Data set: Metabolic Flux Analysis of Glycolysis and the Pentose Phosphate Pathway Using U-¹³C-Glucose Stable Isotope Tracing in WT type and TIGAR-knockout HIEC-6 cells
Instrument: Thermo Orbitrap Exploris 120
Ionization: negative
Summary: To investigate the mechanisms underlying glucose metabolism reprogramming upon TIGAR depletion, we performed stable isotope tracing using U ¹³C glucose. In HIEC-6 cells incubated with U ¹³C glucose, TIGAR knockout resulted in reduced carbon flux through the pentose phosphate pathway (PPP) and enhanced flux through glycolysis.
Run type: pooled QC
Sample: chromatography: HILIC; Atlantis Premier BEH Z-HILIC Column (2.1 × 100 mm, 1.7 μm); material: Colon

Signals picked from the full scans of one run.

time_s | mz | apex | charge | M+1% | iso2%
168 | 256.735 | 2.3e5 | - | - | -
168 | 78.919 | 1.1e6 | - | - | -
168 | 190.052 | 9.2e5 | 1 | 4 | -
168 | 209.787 | 6.2e5 | - | - | -
168 | 173.963 | 5.3e5 | - | - | -
168 | 207.790 | 4.8e5 | - | - | -
168 | 212.786 | 3.7e5 | - | - | -
168 | 214.946 | 2.8e5 | - | - | -
168 | 211.785 | 2.6e5 | - | - | -
168 | 189.056 | 2.6e5 | - | - | -
168 | 80.917 | 1.3e6 | - | - | -
168 | 130.087 | 1.2e6 | - | - | -
168 | 178.844 | 9.9e5 | - | - | -
168 | 180.842 | 9.5e5 | - | - | -
168 | 87.009 | 7.1e5 | - | - | -
168 | 221.012 | 6.4e5 | - | - | -
168 | 71.014 | 5.8e5 | - | - | -
168 | 260.730 | 5.4e5 | - | - | -
168 | 258.733 | 5.2e5 | - | - | -
168 | 277.024 | 3.9e5 | - | - | -
168 | 262.728 | 3.8e5 | - | - | -
168 | 253.737 | 2.9e5 | - | - | -
168 | 236.807 | 2.7e5 | - | - | -
168 | 234.809 | 2.3e5 | - | - | -
168 | 304.680 | 2.0e5 | - | - | -
168 | 163.896 | 1.9e5 | - | - | -
169 | 201.038 | 1.3e6 | 1 | 9 | -
169 | 202.079 | 9.9e5 | - | - | -
169 | 115.021 | 8.9e5 | - | - | -
169 | 214.783 | 6.6e5 | 1 | 7 | 90
169 | 203.087 | 5.7e5 | - | - | -
169 | 130.051 | 4.3e5 | - | - | -
169 | 114.024 | 2.6e5 | - | - | -
169 | 381.925 | 2.5e5 | - | - | -
169 | 174.955 | 2.3e5 | - | - | -
169 | 190.072 | 2.3e5 | - | - | -
169 | 100.954 | 2.2e5 | - | - | -
169 | 233.958 | 3.2e5 | - | - | -
169 | 243.968 | 9.3e5 | - | - | -
169 | 347.987 | 2.7e5 | - | - | -
169 | 346.989 | 2.1e5 | - | - | -
170 | 99.926 | 2.3e5 | - | - | -
170 | 171.947 | 7.2e5 | 1 | 6 | -
170 | 171.027 | 2.4e5 | - | - | -
170 | 194.906 | 1.0e6 | - | - | -
170 | 352.912 | 2.1e5 | - | - | -
170 | 317.977 | 1.9e5 | - | - | -
171 | 205.963 | 9.1e5 | 1 | 7 | -
171 | 158.939 | 7.3e5 | - | - | -
171 | 174.829 | 2.4e5 | - | - | -
171 | 180.921 | 2.3e5 | - | - | -
171 | 382.923 | 2.1e5 | - | - | -
171 | 247.014 | 3.8e5 | 1 | 10 | -
171 | 174.002 | 3.0e5 | - | - | -
171 | 206.961 | 2.6e5 | - | - | -
171 | 351.914 | 2.0e5 | - | - | -
172 | 170.833 | 1.0e6 | - | - | -
172 | 171.947 | 8.4e5 | 1 | 4 | -
172 | 168.836 | 6.8e5 | - | - | -
172 | 163.840 | 5.8e5 | - | - | -
172 | 146.966 | 4.2e5 | - | - | -
172 | 204.965 | 5.6e5 | 1 | 9 | -
172 | 145.942 | 1.9e5 | - | - | -
173 | 173.963 | 1.8e5 | - | - | -
173 | 277.074 | 6.2e5 | - | - | -
174 | 171.947 | 6.6e5 | - | - | -
174 | 179.056 | 4.3e5 | 1 | 8 | -
174 | 103.040 | 3.5e5 | - | - | -
174 | 73.030 | 4.0e5 | - | - | -
175 | 367.105 | 2.5e5 | 1 | 12 | -
175 | 215.033 | 5.1e5 | 1 | 7 | 36
175 | 144.866 | 2.5e5 | - | - | -
175 | 160.936 | 2.5e5 | - | - | -
175 | 278.981 | 2.4e5 | - | - | -
175 | 190.859 | 2.1e5 | - | - | -
176 | 158.939 | 1.0e6 | - | - | -
176 | 191.984 | 4.4e5 | - | - | -
176 | 190.859 | 2.4e5 | - | - | -
176 | 159.939 | 2.1e5 | - | - | -
177 | 158.939 | 9.4e5 | 1 | 2 | 28
178 | 119.947 | 1.9e5 | - | - | -
178 | 141.017 | 8.6e5 | - | - | -
178 | 163.840 | 5.0e5 | - | - | -
179 | 130.087 | 7.2e5 | - | - | -
179 | 211.929 | 3.2e5 | - | - | -
179 | 170.833 | 9.5e5 | - | - | -
179 | 191.984 | 4.9e5 | - | - | -
179 | 144.866 | 3.0e5 | - | - | -
180 | 163.840 | 5.2e5 | - | - | -
180 | 194.906 | 1.7e6 | - | - | -
180 | 191.984 | 4.6e5 | - | - | -
180 | 158.939 | 1.1e6 | - | - | -
180 | 144.866 | 2.8e5 | - | - | -
181 | 130.087 | 8.4e5 | - | - | -
181 | 100.934 | 4.6e5 | - | - | -
181 | 263.021 | 3.6e5 | 1 | 12 | -
181 | 262.023 | 2.8e5 | - | - | -
181 | 160.061 | 2.7e5 | - | - | -
182 | 326.045 | 1.2e6 | 1 | 10 | 35
182 | 251.071 | 2.8e5 | - | - | -
182 | 432.092 | 2.6e5 | - | - | -
182 | 293.032 | 1.3e6 | 1 | 11 | -
182 | 271.962 | 9.1e5 | 1 | 7 | 34
182 | 289.070 | 6.5e5 | 1 | 9 | 45
182 | 349.091 | 6.2e5 | - | - | -
182 | 208.966 | 6.0e5 | - | - | -
182 | 274.061 | 5.2e5 | 1 | 11 | -
182 | 233.010 | 4.2e5 | 1 | 11 | -
182 | 139.985 | 3.7e5 | - | - | -
182 | 292.034 | 3.6e5 | - | - | -
182 | 325.047 | 3.6e5 | - | - | -
182 | 407.147 | 3.4e5 | 1 | 16 | -
182 | 226.977 | 2.8e5 | - | - | -
182 | 353.064 | 2.7e5 | - | - | -
182 | 253.145 | 2.6e5 | 1 | 18 | -
182 | 380.100 | 2.2e5 | 1 | 17 | -
182 | 270.984 | 2.1e5 | - | - | -
182 | 265.148 | 2.0e5 | 1 | 13 | -
182 | 327.043 | 1.8e5 | 1 | 14 | 32
183 | 246.940 | 1.7e6 | 1 | 6 | 16
183 | 268.987 | 5.8e5 | - | - | -
183 | 251.021 | 5.5e5 | - | - | -
183 | 100.934 | 4.8e5 | - | - | -
183 | 198.075 | 4.7e5 | 1 | 12 | -
183 | 255.133 | 2.6e5 | 1 | 18 | -
183 | 351.087 | 2.5e5 | - | - | -
183 | 114.949 | 2.0e5 | - | - | -
183 | 163.840 | 4.2e5 | - | - | -
183 | 351.093 | 2.8e5 | - | - | -
183 | 234.008 | 2.1e5 | - | - | -
183 | 210.963 | 1.8e5 | - | - | -
184 | 134.895 | 1.7e6 | - | - | -
184 | 117.075 | 9.4e5 | - | - | -
184 | 232.013 | 5.7e5 | - | - | -
184 | 170.834 | 4.9e5 | - | - | -
184 | 163.840 | 6.2e5 | - | - | -
185 | 158.939 | 1.3e6 | - | - | -
185 | 130.087 | 7.8e5 | - | - | -
185 | 160.936 | 4.6e5 | - | - | -
185 | 170.997 | 4.6e5 | - | - | -
185 | 144.866 | 3.6e5 | - | - | -
185 | 190.859 | 3.0e5 | - | - | -
185 | 159.939 | 2.8e5 | - | - | -
185 | 136.892 | 7.2e5 | - | - | -
186 | 223.028 | 7.2e5 | - | - | -
186 | 114.949 | 1.9e5 | - | - | -
187 | 165.837 | 8.0e5 | - | - | -
187 | 163.840 | 7.9e5 | - | - | -
187 | 191.984 | 4.3e5 | - | - | -
187 | 216.854 | 3.9e5 | - | - | -
187 | 136.892 | 8.6e5 | - | - | -
187 | 167.834 | 2.6e5 | - | - | -
187 | 146.863 | 2.3e5 | - | - | -
188 | 119.947 | 2.3e5 | - | - | -
188 | 117.929 | 5.5e5 | 1 | 8 | -
188 | 161.914 | 4.1e5 | - | - | -
188 | 211.929 | 4.0e5 | - | - | -
188 | 184.032 | 3.3e5 | - | - | -
188 | 187.885 | 3.0e5 | - | - | -
188 | 154.947 | 2.8e5 | - | - | -
188 | 124.984 | 2.8e5 | - | - | -
188 | 157.013 | 2.3e5 | - | - | -
188 | 172.958 | 2.2e5 | - | - | -
188 | 189.882 | 2.0e5 | - | - | -
189 | 163.840 | 4.6e5 | - | - | -
189 | 191.984 | 5.0e5 | - | - | -
189 | 136.892 | 5.9e5 | - | - | -
189 | 168.836 | 3.9e5 | - | - | -
189 | 85.004 | 3.1e5 | - | - | -
189 | 218.958 | 2.8e5 | - | - | -
190 | 170.833 | 6.2e5 | - | - | -
190 | 163.840 | 3.9e5 | - | - | -
190 | 172.830 | 3.5e5 | 1 | 11 | -
190 | 168.836 | 3.7e5 | - | - | -
190 | 190.986 | 2.2e5 | - | - | -
190 | 158.939 | 1.2e6 | - | - | -
190 | 130.087 | 6.5e5 | - | - | -
191 | 201.026 | 2.1e5 | - | - | -
191 | 199.072 | 1.0e6 | 1 | 10 | -
191 | 136.892 | 6.0e5 | - | - | -
191 | 191.984 | 5.7e5 | - | - | -
191 | 85.004 | 3.8e5 | - | - | -
192 | 141.017 | 9.7e5 | - | - | -
192 | 266.971 | 5.4e5 | 1 | 9 | 30
193 | 291.016 | 1.0e6 | 1 | 10 | -
193 | 272.045 | 5.4e5 | 1 | 10 | -
193 | 206.950 | 3.7e5 | - | - | -
193 | 346.058 | 1.5e6 | 1 | 13 | -
193 | 246.921 | 3.9e5 | - | - | -
193 | 345.060 | 3.9e5 | - | - | -
193 | 349.032 | 3.6e5 | 1 | 11 | -
193 | 321.016 | 3.0e5 | - | - | -
193 | 285.039 | 2.6e5 | 1 | 13 | 43
193 | 247.923 | 2.3e5 | - | - | -
193 | 235.979 | 1.9e5 | - | - | -
193 | 269.946 | 9.6e5 | 1 | 7 | 30
193 | 249.005 | 3.3e5 | 1 | 11 | -
193 | 249.920 | 3.3e5 | 1 | 8 | 28
193 | 290.018 | 3.2e5 | 1 | 13 | 41
193 | 196.059 | 2.6e5 | 1 | 12 | -
193 | 224.961 | 2.2e5 | - | - | -
193 | 428.061 | 2.1e5 | - | - | -
193 | 229.997 | 2.6e5 | - | - | -
193 | 119.035 | 2.0e5 | - | - | -
194 | 130.087 | 6.4e5 | - | - | -
194 | 191.984 | 5.6e5 | - | - | -
195 | 163.840 | 3.3e5 | - | - | -
195 | 163.040 | 4.0e5 | - | - | -
196 | 202.048 | 3.7e5 | - | - | -
196 | 134.895 | 1.2e6 | - | - | -
196 | 119.050 | 4.4e5 | - | - | -
196 | 335.957 | 4.1e5 | 1 | 12 | 34
196 | 388.024 | 2.5e5 | - | - | -
196 | 158.939 | 1.4e6 | 1 | 3 | -
196 | 307.112 | 1.1e6 | 1 | 17 | -
196 | 114.056 | 8.8e5 | - | - | -
196 | 191.984 | 5.4e5 | 1 | 7 | -
196 | 229.135 | 5.2e5 | 1 | 15 | -
196 | 189.040 | 3.8e5 | - | - | -
196 | 310.935 | 1.5e6 | - | - | -
196 | 239.060 | 4.0e5 | - | - | -
196 | 159.939 | 3.8e5 | - | - | -
196 | 315.930 | 3.2e5 | - | - | -
197 | 206.049 | 6.9e5 | 1 | 8 | -
197 | 589.093 | 5.2e5 | 1 | 30 | -
197 | 116.072 | 8.0e5 | - | - | -
197 | 195.906 | 5.3e5 | - | - | -
197 | 202.048 | 5.3e5 | 1 | 13 | -
197 | 297.005 | 2.4e5 | - | - | -
197 | 119.050 | 9.8e5 | 1 | 8 | -
197 | 478.079 | 8.2e5 | 1 | 23 | -
197 | 598.134 | 7.9e5 | - | - | -
197 | 146.966 | 5.8e5 | - | - | -
197 | 421.078 | 5.4e5 | 1 | 22 | 8
197 | 338.056 | 4.6e5 | 1 | 20 | -
197 | 114.934 | 2.9e5 | - | - | -
197 | 317.928 | 2.3e5 | - | - | -
197 | 136.077 | 2.2e5 | - | - | -
197 | 120.032 | 2.0e5 | - | - | -
197 | 1017.200 | 2.0e5 | 1 | 99 | 74
197 | 249.981 | 1.1e6 | 1 | 8 | -
197 | 357.026 | 9.7e5 | 1 | 15 | -
197 | 202.079 | 7.9e5 | 1 | 14 | -
197 | 262.070 | 7.1e5 | - | - | -
197 | 296.007 | 7.0e5 | - | - | -
197 | 93.035 | 6.2e5 | - | - | -
197 | 117.929 | 6.1e5 | 1 | 8 | -
197 | 356.029 | 5.2e5 | 1 | 18 | 42
197 | 453.037 | 4.5e5 | - | - | -
197 | 459.109 | 4.3e5 | 1 | 27 | -
197 | 203.087 | 3.5e5 | - | - | -
197 | 802.189 | 3.4e5 | 1 | 56 | 21
197 | 316.890 | 3.3e5 | 1 | 19 | -
197 | 218.992 | 3.1e5 | - | - | -
197 | 801.190 | 3.1e5 | - | - | -
197 | 115.921 | 2.9e5 | - | - | -
197 | 637.089 | 2.9e5 | 1 | 34 | -
197 | 315.016 | 2.2e5 | - | - | -
197 | 236.953 | 2.1e5 | - | - | -
197 | 72.009 | 2.1e5 | - | - | -
197 | 281.018 | 2.0e5 | - | - | -
197 | 818.164 | 1.9e5 | 1 | 74 | 22
198 | 417.060 | 1.4e6 | 1 | 13 | 37
198 | 100.934 | 7.3e5 | - | - | -
198 | 238.025 | 6.4e5 | 1 | 10 | 40
198 | 621.114 | 5.9e5 | 1 | 31 | 12
198 | 405.104 | 4.1e5 | - | - | -
198 | 218.022 | 3.7e5 | - | - | -
198 | 481.053 | 3.7e5 | - | - | -
198 | 265.050 | 3.5e5 | - | - | -
198 | 580.161 | 3.2e5 | 1 | 31 | -
198 | 238.913 | 3.2e5 | - | - | -
198 | 620.116 | 3.1e5 | - | - | -
198 | 657.091 | 3.1e5 | 1 | 47 | 32
198 | 298.003 | 3.0e5 | - | - | -
198 | 418.057 | 2.9e5 | - | - | -
198 | 236.002 | 2.6e5 | - | - | -
198 | 491.990 | 2.3e5 | - | - | -
198 | 313.934 | 3.3e5 | - | - | -
198 | 164.043 | 2.6e5 | - | - | -
198 | 655.052 | 2.4e5 | - | - | -
198 | 457.036 | 2.3e5 | - | - | -
198 | 146.046 | 4.8e5 | - | - | -
198 | 332.982 | 2.2e5 | - | - | -
198 | 192.911 | 1.8e5 | - | - | -
199 | 121.030 | 3.6e5 | 1 | 13 | -
199 | 102.020 | 2.8e5 | - | - | -
199 | 309.941 | 2.4e5 | - | - | -
199 | 312.932 | 2.2e5 | - | - | -
199 | 165.019 | 2.2e5 | - | - | -
199 | 500.061 | 2.1e5 | - | - | -
199 | 176.056 | 2.0e5 | - | - | -
199 | 379.008 | 2.9e5 | - | - | -
199 | 191.984 | 5.3e5 | 1 | 9 | -
199 | 170.833 | 3.0e5 | - | - | -
199 | 285.045 | 4.5e5 | - | - | -
199 | 207.068 | 3.1e5 | - | - | -
200 | 306.993 | 4.5e5 | 1 | 10 | -
200 | 371.137 | 1.5e6 | 1 | 15 | 4
200 | 370.140 | 4.2e5 | 1 | 11 | 52
201 | 280.997 | 3.6e5 | - | - | -
201 | 236.977 | 3.3e5 | 1 | 21 | -
201 | 238.969 | 2.2e5 | - | - | -
201 | 130.087 | 5.3e5 | - | - | -
201 | 298.010 | 1.9e5 | - | - | -
201 | 191.984 | 5.5e5 | - | - | -
202 | 369.121 | 2.4e5 | 1 | 18 | -
202 | 141.017 | 9.8e5 | - | - | -
202 | 117.929 | 4.0e5 | - | - | -
202 | 278.981 | 5.4e5 | - | - | -
202 | 190.859 | 4.0e5 | - | - | -
202 | 190.986 | 2.3e5 | - | - | -
202 | 119.947 | 2.3e5 | - | - | -
202 | 132.900 | 4.5e5 | - | - | -
202 | 211.929 | 4.0e5 | - | - | -
202 | 189.882 | 2.2e5 | - | - | -
203 | 195.811 | 1.5e6 | - | - | -
203 | 199.805 | 1.1e6 | - | - | -
203 | 174.829 | 5.5e5 | - | - | -
203 | 177.903 | 2.7e5 | - | - | -
203 | 201.802 | 2.6e5 | - | - | -
203 | 174.827 | 2.5e5 | - | - | -
203 | 176.826 | 1.9e5 | - | - | -
203 | 94.925 | 1.7e6 | - | - | -
203 | 268.083 | 1.7e6 | 1 | 13 | -
203 | 216.854 | 1.4e6 | - | - | -
203 | 155.866 | 8.9e5 | - | - | -
203 | 285.045 | 7.7e5 | - | - | -
203 | 276.932 | 7.6e5 | - | - | -
203 | 195.906 | 6.8e5 | - | - | -
203 | 180.860 | 6.4e5 | - | - | -
203 | 258.110 | 6.3e5 | - | - | -
203 | 138.890 | 5.6e5 | - | - | -
203 | 177.860 | 5.2e5 | - | - | -
203 | 238.913 | 4.8e5 | - | - | -
203 | 130.889 | 3.9e5 | - | - | -
203 | 176.056 | 3.3e5 | - | - | -
203 | 108.902 | 3.0e5 | - | - | -
203 | 128.871 | 2.8e5 | - | - | -
203 | 96.922 | 2.8e5 | - | - | -
203 | 277.074 | 2.6e5 | - | - | -
203 | 258.921 | 2.6e5 | - | - | -
203 | 161.842 | 1.9e5 | - | - | -
203 | 110.899 | 1.9e5 | - | - | -
203 | 210.931 | 1.9e5 | - | - | -
203 | 192.034 | 1.0e6 | - | - | -
203 | 198.954 | 1.0e6 | - | - | -
203 | 201.071 | 8.7e5 | - | - | -
203 | 319.006 | 8.7e5 | - | - | -
203 | 148.864 | 6.3e5 | - | - | -
203 | 174.861 | 4.6e5 | - | - | -
203 | 282.033 | 4.3e5 | - | - | -
203 | 96.970 | 3.6e5 | - | - | -
203 | 193.979 | 3.5e5 | - | - | -
203 | 182.862 | 3.1e5 | - | - | -
203 | 78.959 | 2.9e5 | - | - | -
203 | 205.053 | 2.3e5 | - | - | -
203 | 606.931 | 2.0e5 | - | - | -
204 | 140.976 | 3.2e5 | - | - | -
204 | 160.842 | 1.5e6 | - | - | -
204 | 694.667 | 2.2e5 | - | - | -
205 | 192.034 | 5.7e5 | - | - | -
205 | 112.986 | 5.4e5 | - | - | -
205 | 132.868 | 9.9e5 | - | - | -
205 | 223.050 | 5.7e5 | - | - | -
205 | 838.006 | 4.8e5 | - | - | -
205 | 70.946 | 2.7e5 | - | - | -
206 | 221.053 | 1.7e6 | - | - | -
206 | 136.863 | 3.2e5 | - | - | -
206 | 195.976 | 3.1e5 | - | - | -
206 | 694.001 | 1.8e5 | - | - | -
206 | 696.664 | 1.8e5 | - | - | -
206 | 140.976 | 3.7e5 | - | - | -
206 | 839.005 | 1.9e5 | - | - | -
207 | 112.986 | 1.3e6 | - | - | -
207 | 136.863 | 3.8e5 | - | - | -
207 | 695.998 | 3.2e5 | - | - | -
207 | 943.013 | 2.3e5 | 1 | 66 | -
208 | 258.110 | 8.1e5 | 1 | 11 | -
208 | 126.031 | 2.9e5 | - | - | -
208 | 874.673 | 2.0e5 | - | - | -
208 | 112.999 | 3.2e5 | - | - | -
208 | 192.034 | 9.4e5 | 1 | 7 | -
208 | 84.045 | 3.3e5 | - | - | -
208 | 836.009 | 2.9e5 | - | - | -
208 | 97.931 | 2.3e5 | - | - | -
208 | 837.506 | 2.1e5 | - | - | -
209 | 162.839 | 1.1e6 | - | - | -
209 | 118.993 | 5.8e5 | - | - | -
209 | 136.863 | 4.8e5 | - | - | -
209 | 163.845 | 2.5e5 | - | - | -
209 | 117.019 | 1.1e6 | - | - | -
209 | 100.926 | 6.1e5 | - | - | -
209 | 102.020 | 4.5e5 | - | - | -
209 | 838.672 | 2.6e5 | - | - | -
209 | 132.868 | 1.7e6 | - | - | -
209 | 130.040 | 7.7e5 | - | - | -
209 | 178.859 | 3.6e5 | - | - | -
209 | 165.832 | 2.2e5 | - | - | -
209 | 116.929 | 1.6e6 | - | - | -
